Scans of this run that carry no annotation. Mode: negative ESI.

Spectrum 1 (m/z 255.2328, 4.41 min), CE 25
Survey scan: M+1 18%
255.2327 <100>
186.9292 <3>

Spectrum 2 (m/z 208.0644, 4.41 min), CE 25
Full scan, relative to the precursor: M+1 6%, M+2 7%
208.0644 <100>
164.1071 <1>
163.9859 <2>
162.9828 <1>
103.9190 <1>
79.9565 <1>

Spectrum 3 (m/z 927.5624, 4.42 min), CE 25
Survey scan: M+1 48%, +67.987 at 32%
791.5809 <15>
723.5976 <100>
497.8203 <4>
301.2083 <4>
283.2645 <59>
180.9730 <3>
112.9846 <33>
112.0363 <4>

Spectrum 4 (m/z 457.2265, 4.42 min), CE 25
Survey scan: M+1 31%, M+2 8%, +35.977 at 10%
457.2262 <17>
425.1390 <22>
409.2063 <3>
283.2655 <2>
174.9549 <4>
172.9541 <13>
116.9276 <7>
115.9197 <100>
100.9324 <8>
99.9247 <5>

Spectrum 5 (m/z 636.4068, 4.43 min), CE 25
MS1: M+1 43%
381.1743 <100>
355.1586 <94>
301.2228 <21>
226.9158 <38>
116.9277 <18>
112.9848 <24>
78.0716 <11>

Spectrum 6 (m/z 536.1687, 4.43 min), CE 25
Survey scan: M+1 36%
468.1800 <100>
424.1940 <45>
412.1930 <26>
378.1938 <13>
311.2976 <17>
301.2092 <18>
283.2644 <26>
255.2328 <12>
231.9316 <13>
227.2798 <17>
227.2582 <16>
187.9417 <15>
112.9851 <19>
101.0234 <16>

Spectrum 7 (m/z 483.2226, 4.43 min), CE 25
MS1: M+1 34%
483.2219 <100>
301.2163 <8>
255.2321 <8>
144.8998 <3>
115.9199 <5>

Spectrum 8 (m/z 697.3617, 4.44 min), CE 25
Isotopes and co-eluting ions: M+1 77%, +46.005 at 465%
279.2330 <3>
226.8704 <4>
159.0839 <100>

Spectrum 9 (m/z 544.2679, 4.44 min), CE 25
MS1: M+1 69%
498.3120 <25>
490.4720 <11>
457.2373 <47>
448.0389 <12>
285.2435 <16>
283.2630 <15>
279.2334 <21>
203.2370 <12>
152.9946 <100>
137.1568 <11>
122.0758 <12>
79.9408 <13>

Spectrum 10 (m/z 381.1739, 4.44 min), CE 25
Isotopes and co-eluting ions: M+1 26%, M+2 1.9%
381.1738 <100>
377.1415 <1>
369.1738 <3>
363.1625 <1>
351.1626 <1>
337.1829 <3>
117.9355 <1>
116.9275 <21>
115.9197 <5>
100.9322 <1>
99.9247 <6>

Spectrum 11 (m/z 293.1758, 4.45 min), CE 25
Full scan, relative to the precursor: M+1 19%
293.1786 <100>
249.1859 <4>
236.1052 <90>
221.1543 <60>
221.1290 <2>
220.1463 <15>
193.1595 <7>
96.9592 <4>

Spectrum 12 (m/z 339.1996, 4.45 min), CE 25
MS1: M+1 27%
339.1997 <100>
336.1806 <2>
309.0516 <2>
301.2429 <2>
301.2103 <4>
295.2592 <2>
230.0126 <2>
226.7696 <4>
186.9283 <2>
75.0072 <6>

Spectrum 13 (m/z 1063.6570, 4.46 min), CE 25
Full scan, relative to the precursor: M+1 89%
674.5730 <5>
383.3000 <11>
315.9948 <4>
301.2355 <6>
301.2040 <5>
283.2644 <12>
259.1167 <32>
117.0355 <100>
116.0389 <16>
112.9846 <12>

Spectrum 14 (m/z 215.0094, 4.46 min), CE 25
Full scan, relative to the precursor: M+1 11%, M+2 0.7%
215.1273 <1>
215.0587 <1>
215.0480 <1>
215.0093 <100>
214.9602 <1>

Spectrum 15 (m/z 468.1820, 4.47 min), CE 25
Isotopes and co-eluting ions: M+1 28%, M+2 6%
468.1823 <47>
455.1741 <82>
424.1924 <70>
423.1842 <21>
414.2085 <15>
412.1923 <100>
397.1708 <14>
384.1981 <22>
175.9411 <40>
157.9312 <11>
144.9227 <37>
116.9276 <30>
115.9197 <59>
99.9248 <53>

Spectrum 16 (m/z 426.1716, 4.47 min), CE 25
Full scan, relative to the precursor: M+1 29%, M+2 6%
382.1928 <6>
381.1738 <97>
301.2420 <10>
301.1989 <8>
174.9559 <5>
161.8929 <3>
144.9227 <25>
141.9352 <7>
135.0426 <4>
119.9464 <3>
116.9275 <16>
115.9197 <71>
100.9325 <7>
99.9247 <100>

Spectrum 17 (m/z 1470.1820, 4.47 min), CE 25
724.6010 <7>
723.5967 <66>
722.5987 <6>
284.2678 <8>
283.2641 <100>

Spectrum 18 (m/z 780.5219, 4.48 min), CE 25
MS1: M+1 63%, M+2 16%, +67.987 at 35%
780.5226 <100>
707.4936 <15>
496.2496 <3>
466.2377 <2>
442.2398 <4>
440.2237 <3>
424.2298 <4>
386.2144 <4>
304.9140 <2>
301.2182 <4>
283.2642 <27>
157.9664 <6>
116.9274 <3>
99.9247 <13>

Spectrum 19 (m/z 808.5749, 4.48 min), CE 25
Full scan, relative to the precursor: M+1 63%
808.5803 <57>
724.5989 <23>
723.5937 <43>
584.7841 <7>
579.1190 <6>
477.5345 <7>
284.2689 <17>
283.2643 <100>

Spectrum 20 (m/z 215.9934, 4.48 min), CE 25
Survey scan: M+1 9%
215.9931 <100>
157.8624 <1>
144.0083 <2>
125.8722 <1>

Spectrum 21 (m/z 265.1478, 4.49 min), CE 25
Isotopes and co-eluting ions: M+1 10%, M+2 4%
265.1477 <100>
96.9590 <6>

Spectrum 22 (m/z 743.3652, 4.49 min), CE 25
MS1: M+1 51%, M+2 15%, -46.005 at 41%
301.2171 <7>
283.2628 <5>
159.0839 <100>

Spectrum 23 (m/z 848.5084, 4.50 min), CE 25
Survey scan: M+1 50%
848.5084 <3>
780.5214 <100>
707.4940 <8>
496.2505 <3>
440.2245 <3>
301.2407 <3>
301.2074 <4>
283.2657 <11>
157.9673 <3>
99.9250 <6>

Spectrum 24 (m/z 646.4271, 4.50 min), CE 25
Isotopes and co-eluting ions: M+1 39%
646.4281 <100>
616.6008 <3>
466.9933 <3>
406.3697 <5>
390.3750 <11>
364.1714 <63>
301.2202 <4>
281.2484 <8>
230.0926 <4>
104.9861 <3>
99.9246 <8>

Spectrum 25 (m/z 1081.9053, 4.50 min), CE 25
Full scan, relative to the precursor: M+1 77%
723.5959 <82>
490.2000 <6>
305.8278 <5>
283.2643 <100>

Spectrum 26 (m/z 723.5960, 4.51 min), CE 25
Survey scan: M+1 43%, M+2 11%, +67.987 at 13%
723.5966 <40>
284.2676 <4>
283.2641 <100>

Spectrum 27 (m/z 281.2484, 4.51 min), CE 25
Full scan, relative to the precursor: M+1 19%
281.3209 <1>
281.3069 <1>
281.2484 <100>
281.1760 <1>

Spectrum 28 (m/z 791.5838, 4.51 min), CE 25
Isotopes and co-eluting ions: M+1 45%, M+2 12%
791.5865 <3>
723.5964 <85>
284.2677 <5>
283.2641 <100>

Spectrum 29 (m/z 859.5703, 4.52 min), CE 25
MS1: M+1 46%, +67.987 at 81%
799.6808 <13>
791.5820 <9>
723.5955 <100>
616.1227 <7>
364.8429 <7>
301.2324 <13>
283.2641 <91>
222.1096 <6>
208.8881 <6>
162.9802 <6>
144.9084 <8>
112.9848 <33>
111.1497 <6>
110.9459 <6>

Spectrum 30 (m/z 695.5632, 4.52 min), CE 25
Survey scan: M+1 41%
695.5650 <81>
649.6328 <10>
573.6977 <6>
543.3090 <7>
505.3406 <6>
492.9746 <7>
301.2144 <14>
283.2642 <91>
256.2350 <7>
255.2326 <100>
228.0250 <12>
174.9561 <6>

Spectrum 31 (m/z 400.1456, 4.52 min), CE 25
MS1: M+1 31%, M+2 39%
400.1479 <100>
364.1719 <31>
355.1577 <15>
301.2433 <10>
301.2042 <10>
187.0045 <4>
135.9016 <7>
118.8987 <16>
115.9200 <10>
99.9245 <19>

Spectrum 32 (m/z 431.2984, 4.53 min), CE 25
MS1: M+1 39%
399.1220 <77>
383.1786 <45>
373.1700 <47>
331.9214 <39>
226.9657 <81>
215.7628 <48>
158.9781 <100>
143.8304 <42>
110.1070 <43>

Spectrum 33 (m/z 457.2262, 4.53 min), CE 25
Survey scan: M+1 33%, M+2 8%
457.2263 <19>
425.1388 <19>
409.2100 <2>
283.2641 <4>
174.9557 <3>
172.9539 <14>
116.9275 <6>
115.9197 <100>
100.9324 <5>
99.9247 <6>

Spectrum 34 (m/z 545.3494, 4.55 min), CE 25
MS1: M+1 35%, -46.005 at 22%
545.3513 <100>
485.3274 <24>
455.3187 <31>
425.3042 <23>
324.0890 <13>
301.2356 <30>
283.2637 <44>
187.0403 <11>
180.1666 <13>
113.0230 <14>

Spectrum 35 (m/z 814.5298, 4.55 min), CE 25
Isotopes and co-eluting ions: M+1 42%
814.5283 <72>
554.0508 <38>
457.2278 <45>
364.1778 <42>
301.2102 <100>
281.2457 <35>
168.0562 <37>
115.9200 <68>
110.9518 <39>
99.9245 <38>

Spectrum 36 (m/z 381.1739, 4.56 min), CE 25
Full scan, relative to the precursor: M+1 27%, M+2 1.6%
381.1737 <100>
377.1412 <1>
369.1734 <3>
363.1642 <1>
351.1645 <1>
337.1837 <3>
117.9353 <1>
116.9275 <20>
115.9196 <5>
100.9323 <2>
99.9247 <6>

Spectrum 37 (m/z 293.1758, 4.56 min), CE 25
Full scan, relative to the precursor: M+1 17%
293.1782 <61>
249.1857 <4>
236.1330 <2>
236.1051 <100>
221.1543 <74>
220.1466 <18>
193.1592 <6>

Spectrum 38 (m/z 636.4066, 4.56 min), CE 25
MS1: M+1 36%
518.7219 <13>
387.4718 <16>
381.1736 <100>
355.1574 <92>
301.2266 <31>
131.9981 <11>
116.9277 <21>
77.8782 <9>

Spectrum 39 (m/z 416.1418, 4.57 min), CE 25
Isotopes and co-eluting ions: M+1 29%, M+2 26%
381.1716 <100>
301.2387 <27>
178.0562 <18>
134.8932 <37>

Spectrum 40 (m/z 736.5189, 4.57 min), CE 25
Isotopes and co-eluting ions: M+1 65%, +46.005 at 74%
736.5183 <100>
301.1999 <4>
227.3500 <5>
227.3284 <3>
112.3722 <3>
110.3216 <4>
98.2760 <3>
87.5435 <3>

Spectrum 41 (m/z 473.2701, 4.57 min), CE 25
473.2744 <100>
443.9171 <5>
301.2209 <5>
229.8677 <5>
188.9980 <9>
178.9727 <4>
116.9275 <11>
110.9452 <6>
99.9249 <6>
83.0131 <4>

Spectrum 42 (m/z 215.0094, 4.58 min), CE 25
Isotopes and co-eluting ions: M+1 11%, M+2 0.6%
215.1275 <1>
215.0578 <1>
215.0484 <1>
215.0092 <100>
214.9599 <1>

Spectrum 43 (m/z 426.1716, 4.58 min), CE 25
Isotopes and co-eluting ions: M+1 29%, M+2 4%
381.1742 <100>
301.2278 <12>
252.1654 <5>
144.9228 <34>
141.9354 <7>
116.9276 <18>
115.9196 <73>
100.9324 <6>
99.9247 <98>
83.9563 <4>

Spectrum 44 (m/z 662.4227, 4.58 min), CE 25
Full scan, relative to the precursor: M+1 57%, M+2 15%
381.1738 <100>
116.9275 <8>
99.9247 <3>

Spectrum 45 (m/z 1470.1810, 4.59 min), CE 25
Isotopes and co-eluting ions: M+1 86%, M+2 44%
724.6011 <7>
723.5959 <64>
722.5980 <7>
284.2667 <8>
283.3008 <3>
283.2641 <100>
283.2276 <3>
227.9222 <3>

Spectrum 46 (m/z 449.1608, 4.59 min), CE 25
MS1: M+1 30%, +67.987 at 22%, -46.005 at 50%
403.3993 <9>
381.1738 <100>
301.2076 <20>
116.9277 <15>
110.9471 <12>

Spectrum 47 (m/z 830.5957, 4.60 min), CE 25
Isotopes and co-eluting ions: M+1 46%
770.5690 <76>
496.3145 <25>
457.0503 <25>
352.6692 <23>
306.2825 <52>
301.2486 <50>
301.2074 <74>
283.2651 <55>
279.2328 <100>
231.0644 <25>
213.0561 <36>
198.9337 <26>
149.9217 <24>

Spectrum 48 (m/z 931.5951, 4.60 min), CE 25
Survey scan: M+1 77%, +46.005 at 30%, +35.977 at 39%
931.6003 <72>
913.5815 <100>
700.5687 <17>
653.4080 <19>
389.7662 <15>
277.1818 <16>
143.9724 <16>
90.0150 <14>

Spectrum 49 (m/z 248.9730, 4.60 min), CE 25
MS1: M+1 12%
248.9730 <100>
180.9126 <1>
112.9846 <12>

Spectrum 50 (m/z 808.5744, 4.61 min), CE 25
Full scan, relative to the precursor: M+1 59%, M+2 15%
808.5747 <74>
723.5954 <56>
497.7131 <3>
368.2420 <4>
301.2267 <9>
284.2669 <5>
283.2641 <100>
268.1741 <3>
153.1349 <4>
139.1718 <3>
77.1024 <4>

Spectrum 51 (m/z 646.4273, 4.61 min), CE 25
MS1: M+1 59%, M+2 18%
646.4282 <100>
598.5922 <4>
390.3731 <7>
364.1706 <64>
312.7055 <3>
301.2487 <3>
301.2144 <9>
281.2491 <10>
168.0534 <3>
122.0684 <3>
110.9403 <3>
99.9246 <10>
85.9599 <3>

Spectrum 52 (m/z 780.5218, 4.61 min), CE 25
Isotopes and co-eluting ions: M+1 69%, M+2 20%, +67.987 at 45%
780.5224 <100>
707.4940 <10>
424.2246 <5>
301.2233 <8>
283.2646 <23>
226.7601 <13>
157.9669 <6>
145.1650 <4>
118.0159 <4>
115.9204 <5>
99.9246 <10>
90.9200 <4>

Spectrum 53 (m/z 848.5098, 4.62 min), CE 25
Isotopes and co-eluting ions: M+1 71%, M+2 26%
803.5508 <9>
780.5226 <100>
605.0090 <7>
363.7574 <9>
301.2469 <9>
301.2116 <17>
283.2652 <11>
197.2322 <7>
144.9122 <8>
99.9245 <8>

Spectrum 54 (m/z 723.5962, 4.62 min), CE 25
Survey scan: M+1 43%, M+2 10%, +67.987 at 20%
723.5963 <43>
284.2674 <5>
283.2640 <100>

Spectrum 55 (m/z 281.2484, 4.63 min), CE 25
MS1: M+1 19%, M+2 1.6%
281.3212 <1>
281.2484 <100>
281.1750 <1>

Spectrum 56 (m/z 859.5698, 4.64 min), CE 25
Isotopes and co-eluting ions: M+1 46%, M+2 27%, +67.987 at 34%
799.6792 <38>
723.5962 <100>
301.2340 <34>
301.2006 <25>
295.2562 <18>
283.2644 <73>
213.0553 <21>
124.8359 <21>
112.9846 <51>

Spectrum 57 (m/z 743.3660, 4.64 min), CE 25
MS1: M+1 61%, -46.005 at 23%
644.9128 <13>
544.6300 <15>
331.2685 <14>
319.6862 <15>
301.2460 <18>
301.2111 <34>
256.1667 <14>
207.7609 <14>
163.0266 <14>
159.0839 <100>
131.1061 <15>
94.1017 <18>

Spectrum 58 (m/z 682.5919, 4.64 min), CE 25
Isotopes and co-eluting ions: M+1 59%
654.5104 <46>
644.9129 <48>
304.0964 <51>
301.2294 <100>
144.9083 <43>
113.1300 <54>

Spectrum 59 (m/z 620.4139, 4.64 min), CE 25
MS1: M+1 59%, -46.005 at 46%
620.4114 <100>
595.3230 <8>
578.4352 <10>
364.3607 <8>
364.1708 <35>
342.8707 <9>
338.1553 <31>
144.9047 <8>
110.9382 <9>
105.0452 <7>

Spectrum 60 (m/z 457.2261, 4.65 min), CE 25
453.1724 <4>
425.1377 <24>
409.2058 <2>
383.1890 <2>
301.2135 <3>
283.2639 <12>
226.8996 <3>
226.8761 <4>
174.9551 <6>
172.9541 <15>
116.9275 <10>
115.9197 <100>
100.9323 <6>
99.9247 <14>

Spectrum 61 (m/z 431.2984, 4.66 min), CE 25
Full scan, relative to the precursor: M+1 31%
399.1211 <76>
304.9184 <47>
301.2399 <100>
171.1268 <42>
158.9778 <61>
99.9244 <58>

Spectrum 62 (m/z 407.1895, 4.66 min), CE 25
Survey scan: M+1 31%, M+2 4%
407.1894 <100>
403.1570 <4>
395.1895 <2>
389.1789 <1>
377.1773 <1>
363.1989 <2>
345.1890 <2>
301.2273 <1>
228.0290 <1>
168.0436 <1>
116.9275 <23>
115.9197 <10>
100.9322 <2>
99.9248 <17>

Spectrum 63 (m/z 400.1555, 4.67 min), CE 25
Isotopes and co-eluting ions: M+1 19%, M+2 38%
364.1708 <61>
355.1578 <100>
144.9225 <28>
135.9016 <22>
131.9238 <14>
118.8989 <43>
116.9275 <17>
115.9198 <74>
111.8800 <13>
100.9325 <14>
99.9310 <14>
99.9250 <75>

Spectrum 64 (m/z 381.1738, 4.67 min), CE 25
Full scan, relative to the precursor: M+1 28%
381.1737 <100>
377.1426 <1>
369.1729 <3>
351.1641 <2>
337.1844 <2>
117.9349 <1>
116.9275 <20>
115.9196 <6>
100.9322 <1>
99.9247 <8>

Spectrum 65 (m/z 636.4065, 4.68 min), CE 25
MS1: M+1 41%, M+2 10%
381.1734 <81>
355.1602 <100>
301.2392 <29>
224.0224 <23>
168.0443 <20>

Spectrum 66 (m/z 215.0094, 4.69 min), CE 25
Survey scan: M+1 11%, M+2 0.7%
215.1275 <1>
215.0578 <1>
215.0484 <1>
215.0092 <100>
214.9704 <1>
214.9599 <1>

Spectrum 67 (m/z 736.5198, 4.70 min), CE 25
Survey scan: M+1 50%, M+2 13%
736.5190 <100>
301.2172 <1>
228.9866 <1>
184.1442 <1>
184.1245 <1>

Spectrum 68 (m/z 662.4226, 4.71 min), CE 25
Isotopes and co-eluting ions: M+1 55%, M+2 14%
553.2999 <3>
407.1913 <9>
381.1735 <100>
381.1175 <6>
355.1583 <11>
301.2271 <5>
199.1331 <6>
160.8392 <2>
116.9274 <13>

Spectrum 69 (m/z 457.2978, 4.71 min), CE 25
425.1367 <34>
355.7756 <4>
301.2378 <5>
301.2061 <5>
283.2638 <24>
174.9551 <14>
172.9537 <16>
116.9274 <9>
115.9196 <100>
100.9325 <7>
99.9245 <16>
83.0494 <5>

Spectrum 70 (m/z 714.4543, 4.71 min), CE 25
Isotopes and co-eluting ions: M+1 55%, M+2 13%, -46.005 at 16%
579.1979 <5>
514.4106 <4>
446.6678 <5>
407.1891 <100>
279.2337 <6>
201.7744 <4>
176.9740 <4>
116.9274 <9>
99.9248 <11>

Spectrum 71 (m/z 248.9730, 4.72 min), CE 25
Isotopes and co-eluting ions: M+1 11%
248.9730 <100>
180.9120 <1>
112.9846 <10>

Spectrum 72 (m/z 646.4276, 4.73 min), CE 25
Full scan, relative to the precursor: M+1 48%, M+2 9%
646.4269 <100>
425.1193 <3>
390.3733 <5>
390.1865 <9>
364.1706 <48>
338.1562 <9>
307.2637 <3>
301.2331 <5>
281.2471 <8>
227.9328 <5>
227.9125 <3>
185.8167 <3>
99.9247 <9>

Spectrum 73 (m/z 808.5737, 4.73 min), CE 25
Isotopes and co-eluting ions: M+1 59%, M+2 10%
808.5736 <92>
723.5975 <60>
643.8403 <16>
472.1099 <16>
331.1167 <15>
301.2166 <31>
283.9944 <17>
283.2647 <100>
282.0468 <16>
269.8981 <14>
110.9336 <15>

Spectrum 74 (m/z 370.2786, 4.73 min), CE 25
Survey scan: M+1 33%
301.2211 <84>
227.1779 <100>
158.8678 <37>
139.1615 <37>
110.9389 <39>
100.9542 <42>
99.9246 <51>

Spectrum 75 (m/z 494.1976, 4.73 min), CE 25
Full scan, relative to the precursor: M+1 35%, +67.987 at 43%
371.0765 <49>
301.2139 <56>
227.1485 <100>
173.1171 <34>
168.0486 <35>
140.1430 <34>
115.9192 <40>

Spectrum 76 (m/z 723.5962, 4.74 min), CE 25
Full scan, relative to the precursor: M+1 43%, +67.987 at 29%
723.5966 <43>
284.2673 <5>
283.2641 <100>

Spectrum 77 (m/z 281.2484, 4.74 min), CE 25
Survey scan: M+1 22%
281.2481 <100>
281.1758 <1>
281.1405 <1>

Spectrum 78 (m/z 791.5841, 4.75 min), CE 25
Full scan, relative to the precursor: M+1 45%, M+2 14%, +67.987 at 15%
723.5978 <83>
301.2279 <8>
283.2640 <100>
226.7570 <10>
144.8994 <4>
101.1067 <3>

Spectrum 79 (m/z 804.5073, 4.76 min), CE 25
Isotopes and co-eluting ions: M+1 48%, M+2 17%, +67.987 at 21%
736.5192 <100>
736.3665 <2>
281.2484 <2>

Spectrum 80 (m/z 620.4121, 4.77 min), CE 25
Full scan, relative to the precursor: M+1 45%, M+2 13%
620.4077 <100>
364.3597 <7>
364.1712 <22>
338.1547 <22>
333.3494 <8>
231.2168 <8>
144.9014 <11>
110.9375 <9>
99.9244 <10>

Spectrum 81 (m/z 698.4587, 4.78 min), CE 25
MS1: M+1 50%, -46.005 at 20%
698.4586 <100>
390.1857 <53>
301.2296 <35>
206.3645 <18>
181.2948 <17>
160.6230 <18>
98.2751 <17>
78.6742 <18>
78.2928 <15>

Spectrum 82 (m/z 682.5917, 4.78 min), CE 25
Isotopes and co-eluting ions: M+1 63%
530.3939 <68>
480.2919 <54>
301.2065 <100>
121.0684 <49>
84.0781 <47>

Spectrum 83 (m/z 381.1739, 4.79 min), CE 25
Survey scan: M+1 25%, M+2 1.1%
381.1737 <100>
377.1423 <1>
369.1737 <3>
351.1602 <2>
337.1863 <2>
117.9355 <1>
116.9275 <21>
115.9196 <6>
100.9323 <1>
100.9251 <1>
99.9247 <8>

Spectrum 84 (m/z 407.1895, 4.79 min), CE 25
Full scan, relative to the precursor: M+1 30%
407.1893 <100>
403.1577 <5>
395.1892 <2>
389.1770 <2>
377.1755 <1>
363.1992 <3>
345.1877 <1>
116.9275 <25>
115.9196 <11>
100.9321 <1>
99.9247 <18>
97.9298 <1>

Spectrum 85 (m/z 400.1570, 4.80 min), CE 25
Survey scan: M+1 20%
364.1694 <36>
355.1579 <100>
301.2438 <15>
301.2098 <25>
144.9228 <19>
135.9019 <10>
118.8985 <18>
116.9281 <16>
115.9198 <77>
99.9246 <75>

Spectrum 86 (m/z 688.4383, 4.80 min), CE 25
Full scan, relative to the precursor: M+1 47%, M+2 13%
538.0035 <7>
523.6006 <6>
421.1695 <6>
407.1893 <100>
381.1734 <100>
332.7792 <6>
301.2095 <15>
270.1347 <6>
144.8938 <6>
116.9273 <23>
115.9196 <6>
99.9247 <12>

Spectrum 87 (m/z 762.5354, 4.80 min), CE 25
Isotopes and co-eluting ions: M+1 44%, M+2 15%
762.5350 <100>
190.6276 <1>
84.7252 <3>

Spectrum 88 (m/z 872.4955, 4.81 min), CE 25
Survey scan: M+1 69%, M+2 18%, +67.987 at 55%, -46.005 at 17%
758.5046 <5>
736.5196 <100>
301.2209 <3>
251.7466 <3>
222.0926 <3>

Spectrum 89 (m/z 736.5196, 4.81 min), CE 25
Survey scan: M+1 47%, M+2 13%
736.5190 <100>
184.1450 <1>
184.1237 <1>

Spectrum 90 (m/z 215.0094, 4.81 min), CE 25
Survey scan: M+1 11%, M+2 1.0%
215.1277 <1>
215.0579 <1>
215.0484 <1>
215.0092 <100>
214.9600 <1>

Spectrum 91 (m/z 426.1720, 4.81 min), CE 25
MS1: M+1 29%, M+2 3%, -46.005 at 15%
426.1658 <22>
381.1740 <100>
301.2267 <9>
271.7055 <6>
227.2857 <13>
144.9228 <31>
123.9726 <5>
118.8988 <11>
116.9274 <21>
115.9197 <71>
110.9439 <5>
100.9324 <7>
99.9247 <71>
75.0657 <5>

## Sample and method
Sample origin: Mus musculus
Mass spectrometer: Thermo Q Exactive Plus Orbitrap
Preparation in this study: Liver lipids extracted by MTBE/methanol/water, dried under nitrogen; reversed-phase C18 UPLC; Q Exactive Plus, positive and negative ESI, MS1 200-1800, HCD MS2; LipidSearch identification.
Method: negative mode, reversed phase C18
Treatment: 24 h fasting, no NAC
Genotype: wild type
Material: liver
Run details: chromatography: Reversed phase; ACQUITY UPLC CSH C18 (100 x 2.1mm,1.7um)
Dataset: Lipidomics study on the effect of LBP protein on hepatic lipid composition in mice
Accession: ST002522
